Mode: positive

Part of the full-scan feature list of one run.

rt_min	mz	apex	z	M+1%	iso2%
0.73	213.917	2.0e2	-	-	-
0.77	526.755	4.1e2	-	-	-
0.77	274.874	3.4e2	-	-	-
0.77	694.674	1.3e2	-	-	-
0.77	510.779	8.0e1	-	-	-
0.78	542.727	9.1e2	1	8	57
0.78	458.766	7.5e2	-	-	-
0.78	778.637	1.0e2	-	-	-
0.78	444.794	9.7e1	-	-	-
0.78	696.672	8.6e1	-	-	-
0.78	1200.435	6.5e1	-	-	-
0.78	1125.436	4.9e1	-	-	-
0.79	616.676	2.0e2	-	-	-
0.79	700.635	1.5e2	-	-	-
0.79	291.851	1.4e2	-	-	-
0.79	868.556	1.2e2	-	-	-
0.79	954.515	1.1e2	-	-	-
0.79	1054.447	1.1e2	-	-	-
0.79	1038.479	1.0e2	-	-	-
0.79	610.716	8.5e1	-	-	-
0.79	960.496	7.5e1	-	-	-
0.79	1056.449	7.4e1	-	-	-
0.79	1042.475	7.2e1	-	-	-
0.79	1304.340	5.7e1	-	-	-
0.79	290.844	2.9e3	-	-	-
0.79	206.880	1.7e3	-	-	-
0.79	122.923	1.0e3	-	-	-
0.79	292.847	9.9e2	-	-	-
0.79	208.886	5.5e2	-	-	-
0.79	632.651	3.6e2	-	-	-
0.79	460.767	3.6e2	-	-	-
0.79	124.925	2.2e2	-	-	-
0.79	718.608	2.0e2	-	-	-
0.79	800.574	1.9e2	-	-	-
0.79	294.848	1.4e2	-	-	-
0.79	462.770	8.2e1	-	-	-
0.79	207.894	7.6e1	-	-	-
0.79	790.559	6.2e1	-	-	-
0.79	210.887	5.8e1	-	-	-
0.79	876.524	5.7e1	-	-	-
0.79	888.525	5.5e1	-	-	-
0.80	532.708	1.5e2	-	-	-
0.83	350.771	6.2e1	-	-	-
0.84	184.075	2.3e2	-	-	-
0.84	174.895	2.1e2	-	-	-
0.84	305.139	1.1e2	-	-	-
0.84	134.047	5.3e1	-	-	-
0.85	120.067	5.2e1	-	-	-
0.85	148.058	5.9e2	-	-	-
0.85	130.048	4.3e2	-	-	-
0.85	102.056	1.3e2	-	-	-
0.85	472.843	5.2e1	-	-	-
0.86	215.018	1.9e2	-	-	-
0.87	252.977	5.9e1	-	-	-
0.88	219.026	1.3e2	1	8	-
0.89	455.114	5.3e2	-	-	-
0.92	116.067	4.6e2	-	-	-
0.92	427.100	9.1e1	-	-	-
0.92	247.045	7.9e1	-	-	-
0.93	490.180	2.2e2	-	-	-
0.93	161.095	8.6e1	-	-	-
0.94	382.080	7.2e2	-	-	-
0.94	543.130	6.2e2	-	-	-
0.94	383.080	5.5e2	1	17	-
0.94	335.062	4.1e2	-	-	-
0.94	365.105	3.7e2	1	17	-
0.94	127.040	2.3e2	-	-	-
0.94	343.124	2.1e2	-	-	-
0.94	1065.310	1.6e2	1	35	-
0.94	145.050	1.4e2	-	-	-
0.94	738.148	1.4e2	-	-	-
0.94	484.111	1.3e2	-	-	-
0.94	123.056	1.2e2	-	-	-
0.94	279.050	9.5e1	-	-	-
0.94	163.062	9.4e1	-	-	-
0.94	523.189	8.6e1	-	-	-
0.94	545.127	7.9e1	-	-	-
0.94	476.160	7.5e1	-	-	-
0.94	441.095	5.4e1	-	-	-
0.95	348.069	8.2e2	-	-	-
0.95	276.119	4.4e2	-	-	-
0.95	723.194	3.6e2	1	30	-
0.95	514.125	1.0e2	1	27	-
0.95	576.089	8.5e1	-	-	-
0.95	837.139	5.2e1	1	49	-
0.96	396.036	9.2e1	-	-	-
0.96	337.088	7.1e1	-	-	-
0.96	673.175	6.2e1	-	-	-
0.96	643.168	5.0e1	-	-	-
0.98	517.004	1.0e2	-	-	-
0.99	460.204	7.4e1	-	-	-
1.00	118.086	1.4e2	-	-	-
1.01	495.015	4.9e1	-	-	-
1.18	276.120	7.8e1	-	-	-
1.29	118.087	1.6e2	-	-	-
1.30	277.035	9.2e1	-	-	-
1.30	146.093	7.2e1	-	-	-
1.32	348.069	6.4e2	-	-	-
1.33	124.039	1.2e2	-	-	-
1.34	185.009	7.5e1	-	-	-
1.34	242.990	5.1e1	-	-	-
1.42	150.059	1.2e2	-	-	-
1.42	133.032	8.9e1	-	-	-
1.50	462.985	5.5e1	1	26	-
1.50	405.991	5.2e1	-	-	-
1.50	227.017	5.1e1	-	-	-
1.51	169.014	1.7e2	-	-	-
1.51	242.990	1.3e2	-	-	-
1.51	449.970	9.1e1	-	-	-
1.51	405.983	6.2e1	-	-	-
1.51	222.065	5.6e1	-	-	-
1.51	113.023	5.1e1	-	-	-
1.51	111.009	6.5e1	-	-	-
1.53	393.983	3.9e2	1	16	-
1.53	437.972	2.8e2	-	-	-
1.53	438.979	2.7e2	1	21	40
1.53	129.018	2.4e2	-	-	-
1.53	139.002	2.2e2	-	-	-
1.53	157.013	6.1e1	-	-	-
1.54	409.021	7.9e1	-	-	-
1.55	230.994	5.4e1	-	-	-
1.56	337.597	5.1e1	2	68	-
1.57	337.090	1.6e2	-	-	-
1.66	158.965	4.9e1	-	-	-
1.69	141.958	6.5e1	-	-	-
1.78	141.961	7.7e1	-	-	-
1.80	123.042	4.0e2	1	9	-
1.80	165.053	4.0e2	1	15	-
1.81	514.121	6.8e1	-	-	-
1.82	322.084	3.4e2	2	35	-
1.82	643.170	2.3e2	1	26	-
1.82	330.058	1.3e2	-	-	-
1.82	130.051	7.3e1	-	-	-
1.83	158.962	6.4e1	-	-	-
1.83	385.081	5.1e1	-	-	-
1.85	113.035	1.1e2	-	-	-
1.89	182.077	5.9e2	-	-	-
1.89	355.075	6.8e1	-	-	-
1.89	119.050	5.7e1	-	-	-
1.89	165.052	4.5e2	-	-	-
1.89	307.079	3.0e2	2	28	-
1.89	613.159	2.6e2	1	24	-
1.89	136.074	2.6e2	-	-	-
1.89	484.116	9.4e1	-	-	-
1.89	147.047	9.4e1	-	-	-
1.89	308.084	8.6e1	-	-	-
1.89	183.086	7.5e1	-	-	-
1.89	166.061	5.7e1	-	-	-
1.89	152.057	5.6e1	-	-	-
1.90	101.023	1.5e2	-	-	-
1.90	346.055	1.4e2	-	-	-
1.90	289.973	1.1e2	-	-	-
1.91	189.955	5.1e1	-	-	-
1.91	113.966	5.1e1	-	-	-
1.94	158.960	6.0e1	-	-	-
1.97	132.100	4.1e2	-	-	-
1.97	348.072	2.2e2	-	-	-
2.00	136.062	2.8e2	-	-	-
2.00	269.110	2.6e2	-	-	-
2.02	141.960	6.7e1	-	-	-
2.05	132.098	5.3e2	-	-	-
2.06	152.058	9.6e1	-	-	-
2.12	346.112	6.5e1	-	-	-
2.17	229.156	1.1e2	-	-	-
2.20	261.148	8.0e1	-	-	-
2.23	128.952	6.2e1	-	-	-
2.32	538.127	4.9e1	-	-	-
2.37	374.106	5.7e2	1	15	-
2.40	217.154	5.4e1	-	-	-
2.50	128.956	5.0e1	-	-	-
2.55	131.052	6.9e1	-	-	-
2.56	167.092	1.6e2	-	-	-
2.57	121.086	1.2e2	-	-	-
2.63	141.960	5.0e1	-	-	-
2.66	370.003	6.3e1	-	-	-
2.68	130.968	6.9e1	-	-	-
2.69	281.150	9.0e1	-	-	-
2.71	220.117	3.0e2	-	-	-
2.71	130.969	8.3e1	-	-	-
2.72	308.095	5.1e1	-	-	-
2.74	219.135	1.5e2	-	-	-
2.76	128.953	5.8e1	-	-	-
2.82	113.965	7.4e1	-	-	-
2.86	219.050	1.2e2	-	-	-
2.86	203.141	9.0e1	-	-	-
2.86	259.046	5.3e1	-	-	-
2.87	233.152	6.7e1	-	-	-
2.91	130.966	6.2e1	-	-	-
2.93	474.173	3.4e2	-	-	-
3.06	501.128	9.7e1	-	-	-
3.10	229.158	5.5e1	-	-	-
3.12	128.953	6.0e1	-	-	-
3.15	448.193	4.4e2	1	25	-
3.20	206.103	5.2e1	-	-	-
3.21	205.096	3.3e2	-	-	-
3.21	189.072	1.5e2	-	-	-
3.25	307.169	5.5e1	-	-	-
3.27	561.244	1.2e2	1	26	-
3.28	128.953	6.1e1	-	-	-
3.28	141.961	5.2e1	-	-	-
